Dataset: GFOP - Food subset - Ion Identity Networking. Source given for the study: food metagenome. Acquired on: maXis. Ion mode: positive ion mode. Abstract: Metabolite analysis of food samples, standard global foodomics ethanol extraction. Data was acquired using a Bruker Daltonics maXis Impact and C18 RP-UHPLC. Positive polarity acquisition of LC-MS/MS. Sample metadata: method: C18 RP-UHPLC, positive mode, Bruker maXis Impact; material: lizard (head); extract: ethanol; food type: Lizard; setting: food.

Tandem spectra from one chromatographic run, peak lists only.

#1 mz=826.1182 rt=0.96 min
mass | Int.
188.070 | 276
189.073 | 36
203.053 | 59
205.096 | 167
206.104 | 23
622.029 | 1000
623.033 | 154
624.041 | 22
644.006 | 23

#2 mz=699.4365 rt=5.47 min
mass | Int.
195.138 | 40
213.145 | 25
219.137 | 26
287.113 | 26
353.231 | 198
369.195 | 357
370.198 | 62
375.213 | 112
387.205 | 1000
388.209 | 213
389.201 | 26
391.187 | 22
699.435 | 100

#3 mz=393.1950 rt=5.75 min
mass | Int.
223.061 | 109
241.076 | 76
263.095 | 89
265.108 | 160
275.094 | 271
279.094 | 142
281.103 | 119
293.105 | 463
294.110 | 75
297.101 | 75
311.119 | 89
357.179 | 137
375.183 | 236
393.194 | 1000

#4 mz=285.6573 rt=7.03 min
mass | Int.
104.107 | 321
112.991 | 247
124.997 | 101
131.000 | 281
136.931 | 167
149.007 | 106
154.941 | 203
172.955 | 163
180.955 | 203
184.072 | 1000
198.967 | 260
201.056 | 132
216.977 | 309
228.979 | 142

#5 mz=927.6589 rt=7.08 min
mass | Int.
317.180 | 111
335.190 | 651
336.194 | 149
341.207 | 101
353.200 | 1000
354.201 | 165
371.210 | 224
372.214 | 45
595.404 | 339
596.406 | 136
613.413 | 244
614.417 | 105
631.425 | 238
632.431 | 99

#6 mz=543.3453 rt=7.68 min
mass | Int.
86.098 | 44
104.107 | 334
146.981 | 117
184.072 | 53
341.306 | 185
342.304 | 24
355.322 | 25
356.322 | 24
487.203 | 32
487.279 | 1000
488.287 | 147
506.357 | 81
543.344 | 24

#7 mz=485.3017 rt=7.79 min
mass | Int.
120.964 | 46
176.991 | 281
194.999 | 39
246.986 | 43
294.315 | 76
308.956 | 56
312.318 | 47
364.967 | 53
365.300 | 63
427.265 | 73
445.270 | 1000
446.275 | 146
461.229 | 54
479.244 | 143

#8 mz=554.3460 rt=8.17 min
mass | Int.
88.040 | 86
98.985 | 64
104.106 | 59
109.102 | 36
155.009 | 173
173.019 | 89
184.071 | 200
295.299 | 53
341.179 | 47
369.336 | 1000
370.339 | 183
382.329 | 95
383.334 | 47

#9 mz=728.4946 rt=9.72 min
mass | Int.
184.072 | 143
339.289 | 128
728.498 | 1000

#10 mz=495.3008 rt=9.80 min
mass | Int.
494.565 | 194
495.301 | 1000
495.571 | 69

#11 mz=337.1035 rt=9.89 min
mass | Int.
83.084 | 28
86.097 | 51
124.999 | 199
184.073 | 1000
185.075 | 49
208.206 | 442
209.209 | 108
236.236 | 71
264.266 | 59

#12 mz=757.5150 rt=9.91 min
mass | Int.
117.090 | 47
146.983 | 34
184.073 | 987
185.077 | 55
389.252 | 35
447.303 | 32
514.462 | 94
515.464 | 74
638.455 | 141
639.459 | 108
697.526 | 121
698.534 | 78
699.520 | 33
757.518 | 1000

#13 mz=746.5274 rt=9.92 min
mass | Int.
108.085 | 52
117.088 | 70
175.133 | 60
184.073 | 1000
185.077 | 54
233.174 | 49
447.292 | 47
505.329 | 54
603.542 | 147
604.537 | 68
605.549 | 102
606.557 | 54
621.417 | 53
744.583 | 62

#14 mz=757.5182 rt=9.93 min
mass | Int.
184.073 | 1000
185.078 | 52
186.125 | 27
367.322 | 27
389.251 | 35
514.464 | 125
515.469 | 39
619.591 | 44
622.425 | 32
638.453 | 114
639.453 | 33
697.530 | 151
698.537 | 40
757.520 | 924

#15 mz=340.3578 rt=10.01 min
mass | Int.
86.100 | 6
88.076 | 102
125.001 | 13
184.072 | 53
208.207 | 35
209.208 | 8
340.358 | 1000

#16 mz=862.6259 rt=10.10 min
mass | Int.
184.073 | 610
208.205 | 264
236.237 | 460
252.268 | 74
264.268 | 702
265.271 | 177
282.278 | 99
502.498 | 231
503.504 | 97
520.510 | 1000
521.512 | 457
522.514 | 90
844.612 | 191
845.618 | 151

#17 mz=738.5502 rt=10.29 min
mass | Int.
184.073 | 19
577.504 | 6
738.550 | 1000

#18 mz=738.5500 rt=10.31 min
mass | Int.
117.093 | 40
184.071 | 168
311.256 | 45
402.240 | 57
544.513 | 42
562.530 | 55
597.491 | 185
598.501 | 43
735.445 | 42
738.548 | 1000

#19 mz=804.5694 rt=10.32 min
mass | Int.
115.075 | 71
117.091 | 129
175.135 | 143
184.074 | 1000
185.069 | 76
186.122 | 64
389.253 | 142
447.294 | 115
505.340 | 171
563.370 | 116
621.426 | 91
679.467 | 87
737.505 | 89
738.502 | 65

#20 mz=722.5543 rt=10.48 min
mass | Int.
184.072 | 102
337.275 | 26
538.527 | 36
539.526 | 77
581.493 | 176
582.488 | 76
722.554 | 1000

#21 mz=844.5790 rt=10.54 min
mass | Int.
175.133 | 29
184.072 | 535
185.078 | 40
389.250 | 28
447.296 | 36
505.336 | 37
563.377 | 37
574.477 | 24
621.420 | 27
659.597 | 55
660.598 | 38
737.497 | 41
842.661 | 58
844.581 | 1000

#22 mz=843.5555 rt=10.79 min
mass | Int.
133.099 | 67
184.073 | 317
185.075 | 44
385.267 | 59
532.466 | 146
591.365 | 65
699.537 | 484
700.536 | 316
701.548 | 127
843.551 | 1000

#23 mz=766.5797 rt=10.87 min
mass | Int.
184.073 | 22
196.209 | 21
208.207 | 68
428.259 | 23
560.542 | 12
572.545 | 48
590.549 | 32
591.559 | 13
623.509 | 46
624.512 | 33
627.522 | 16
763.023 | 13
766.583 | 1000

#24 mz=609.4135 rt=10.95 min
mass | Int.
505.331 | 69
609.411 | 1000

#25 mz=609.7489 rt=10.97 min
mass | Int.
331.206 | 43
389.250 | 40
409.268 | 42
438.296 | 36
563.375 | 37
609.747 | 1000

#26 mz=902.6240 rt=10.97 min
mass | Int.
175.133 | 35
389.248 | 42
447.289 | 47
505.336 | 32
563.371 | 40
679.456 | 32
795.555 | 40
900.651 | 33
902.621 | 1000

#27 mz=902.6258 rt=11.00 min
mass | Int.
117.092 | 41
244.167 | 64
737.496 | 34
795.552 | 41
902.622 | 1000

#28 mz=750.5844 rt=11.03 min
mass | Int.
208.207 | 20
750.585 | 1000

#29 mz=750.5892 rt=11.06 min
mass | Int.
184.071 | 104
750.586 | 1000

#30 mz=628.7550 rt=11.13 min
mass | Int.
628.085 | 124
628.423 | 141
628.757 | 1000
629.094 | 908

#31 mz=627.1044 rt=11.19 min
mass | Int.
342.226 | 256
351.230 | 125
389.249 | 243
438.278 | 154
467.304 | 190
505.349 | 195
624.038 | 1000
624.396 | 144
625.037 | 195

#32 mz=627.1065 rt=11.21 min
mass | Int.
331.210 | 118
389.249 | 133
447.292 | 245
505.333 | 196
525.850 | 141
542.005 | 111
554.378 | 111
563.378 | 146
621.422 | 127
623.036 | 120
624.032 | 1000
625.038 | 179
625.368 | 118

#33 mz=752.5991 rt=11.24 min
mass | Int.
752.504 | 31
752.601 | 1000

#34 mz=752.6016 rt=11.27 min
mass | Int.
752.602 | 1000

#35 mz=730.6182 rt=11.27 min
mass | Int.
266.286 | 139
284.293 | 561
285.301 | 60
302.303 | 147
532.551 | 52
550.558 | 1000
551.558 | 332
552.563 | 95
568.569 | 323
569.573 | 279
686.432 | 93
727.469 | 166
727.975 | 88

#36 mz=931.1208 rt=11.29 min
mass | Int.
229.140 | 29
359.198 | 30
417.249 | 31
475.283 | 47
533.332 | 46
591.373 | 32
649.414 | 46
650.418 | 28
707.460 | 30
881.584 | 32
907.587 | 30
928.147 | 60
928.655 | 42
931.119 | 1000

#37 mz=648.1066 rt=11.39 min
mass | Int.
264.268 | 35
409.269 | 30
447.294 | 34
467.313 | 56
496.332 | 36
496.836 | 54
560.503 | 55
563.375 | 42
577.507 | 31
648.107 | 1000

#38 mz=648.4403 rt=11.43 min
mass | Int.
351.219 | 28
389.256 | 24
409.266 | 25
409.777 | 36
447.286 | 28
458.298 | 24
496.838 | 22
505.336 | 36
524.835 | 21
587.515 | 40
648.438 | 1000

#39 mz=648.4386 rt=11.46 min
mass | Int.
186.127 | 20
417.242 | 20
438.794 | 24
447.295 | 23
467.312 | 24
505.335 | 32
525.349 | 19
587.511 | 19
621.414 | 24
632.080 | 21
648.440 | 1000

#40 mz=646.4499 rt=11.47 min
mass | Int.
409.257 | 412
447.297 | 808
467.297 | 556
496.828 | 455
554.371 | 481
563.376 | 540
586.514 | 487
621.417 | 620
632.092 | 406
632.419 | 1000

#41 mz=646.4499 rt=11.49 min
mass | Int.
117.089 | 802
264.274 | 757
417.251 | 1000
447.300 | 784
632.422 | 685

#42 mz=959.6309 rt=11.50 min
mass | Int.
87.043 | 44
115.075 | 43
175.134 | 45
533.335 | 49
591.375 | 79
649.417 | 57
650.409 | 50
707.449 | 59
957.639 | 48
959.639 | 1000

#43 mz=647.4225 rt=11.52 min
mass | Int.
496.333 | 106
632.084 | 111
632.414 | 151
647.420 | 1000

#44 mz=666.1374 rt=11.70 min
mass | Int.
117.087 | 271
351.222 | 239
389.255 | 202
409.267 | 377
417.246 | 239
447.296 | 239
475.285 | 222
476.295 | 190
481.807 | 222
563.384 | 271
649.416 | 202
651.430 | 350
651.768 | 1000
652.109 | 190

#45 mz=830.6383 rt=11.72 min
mass | Int.
830.558 | 58
830.646 | 1000

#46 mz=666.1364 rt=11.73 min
mass | Int.
99.084 | 616
371.241 | 491
389.253 | 604
409.269 | 796
438.287 | 627
447.301 | 1000
621.418 | 622
664.437 | 480
664.559 | 480

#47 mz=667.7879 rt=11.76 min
mass | Int.
389.248 | 42
409.269 | 48
447.299 | 41
467.308 | 21
496.271 | 25
505.331 | 32
621.424 | 24
667.785 | 1000

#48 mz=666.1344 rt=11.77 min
mass | Int.
495.263 | 1000
496.272 | 274
551.333 | 666
564.379 | 327
607.399 | 281
651.777 | 327
663.441 | 356

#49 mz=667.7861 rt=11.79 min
mass | Int.
409.260 | 56
439.206 | 71
440.209 | 66
495.268 | 104
496.270 | 284
497.270 | 54
551.328 | 74
552.338 | 270
553.330 | 49
608.393 | 140
609.403 | 71
664.446 | 58
667.788 | 1000

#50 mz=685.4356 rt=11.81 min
mass | Int.
553.335 | 5
685.436 | 1000

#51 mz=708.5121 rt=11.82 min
mass | Int.
439.203 | 115
495.266 | 576
496.272 | 203
497.272 | 37
551.330 | 941
552.331 | 297
553.335 | 59
607.393 | 1000
608.396 | 462
609.395 | 86
663.453 | 870
664.457 | 393
665.463 | 92
708.517 | 21

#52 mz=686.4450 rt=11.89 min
mass | Int.
423.264 | 24
533.326 | 29
655.435 | 25
670.776 | 43
671.117 | 37
683.440 | 45
684.464 | 29
686.448 | 1000

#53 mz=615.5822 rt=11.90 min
mass | Int.
615.483 | 37
615.581 | 1000

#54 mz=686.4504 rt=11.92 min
mass | Int.
447.289 | 27
452.293 | 27
533.328 | 28
670.780 | 45
671.120 | 38
683.438 | 57
684.449 | 35
686.447 | 1000

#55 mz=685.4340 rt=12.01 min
mass | Int.
525.349 | 69
615.495 | 127
616.485 | 57
683.441 | 75
685.439 | 1000

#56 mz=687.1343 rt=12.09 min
mass | Int.
389.240 | 52
467.306 | 61
685.434 | 460
687.131 | 1000

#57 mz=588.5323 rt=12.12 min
mass | Int.
208.206 | 37
588.533 | 1000

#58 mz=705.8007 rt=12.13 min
mass | Int.
423.270 | 42
475.285 | 63
481.307 | 50
641.525 | 52
642.512 | 44
690.469 | 89
691.477 | 42
705.797 | 1000

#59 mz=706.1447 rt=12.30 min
mass | Int.
409.273 | 101
467.317 | 80
505.330 | 57
554.371 | 57
607.398 | 58
706.149 | 1000

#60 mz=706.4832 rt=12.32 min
mass | Int.
409.774 | 50
423.268 | 44
447.300 | 49
496.332 | 57
706.484 | 1000

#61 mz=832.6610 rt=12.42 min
mass | Int.
832.664 | 1000

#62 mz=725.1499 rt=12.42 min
mass | Int.
481.313 | 43
685.427 | 149
686.436 | 68
709.472 | 64
725.149 | 1000

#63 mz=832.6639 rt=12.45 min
mass | Int.
667.528 | 13
832.664 | 1000

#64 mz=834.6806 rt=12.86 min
mass | Int.
834.677 | 1000

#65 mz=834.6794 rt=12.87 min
mass | Int.
834.501 | 17
834.678 | 1000
